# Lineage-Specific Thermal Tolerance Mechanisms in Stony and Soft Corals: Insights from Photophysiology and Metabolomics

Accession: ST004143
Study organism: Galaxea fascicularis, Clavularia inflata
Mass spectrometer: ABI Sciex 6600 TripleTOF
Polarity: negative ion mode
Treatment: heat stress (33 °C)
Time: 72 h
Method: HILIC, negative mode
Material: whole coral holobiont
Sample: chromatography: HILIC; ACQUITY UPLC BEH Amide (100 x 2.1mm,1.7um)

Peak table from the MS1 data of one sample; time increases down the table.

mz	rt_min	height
699.3560	1.91	5.2e3
912.5756	1.91	4.4e3
273.0718	1.91	4.0e3
482.2588	1.91	3.6e3
767.5305	1.91	2.8e3
755.4251	1.91	2.6e3
932.5435	1.92	3.0e4
264.0718	1.92	2.0e4
832.5857	1.92	1.6e4
535.3013	1.92	1.6e4
838.5676	1.92	1.5e4
317.2107	1.92	1.5e4
417.2176	1.92	1.3e4
152.0375	1.92	1.2e4
937.5561	1.92	1.1e4
956.5441	1.92	1.1e4
929.5239	1.92	1.0e4
1042.5683	1.92	1.0e4
810.5657	1.92	9.3e3
273.2212	1.92	8.3e3
427.2153	1.92	8.1e3
167.0726	1.92	7.3e3
1102.7955	1.92	5.8e3
809.5722	1.92	5.7e3
339.1808	1.92	5.3e3
808.5554	1.92	5.2e3
488.2661	1.92	5.2e3
1044.5814	1.92	5.0e3
409.2211	1.92	4.9e3
795.5622	1.92	4.6e3
835.5680	1.92	4.3e3
493.2087	1.92	4.1e3
1100.7808	1.92	4.1e3
884.5928	1.92	4.0e3
822.5544	1.92	3.7e3
405.1868	1.92	3.7e3
395.1702	1.92	3.6e3
1003.5614	1.92	3.0e3
198.0078	1.92	2.9e3
902.5867	1.92	2.7e3
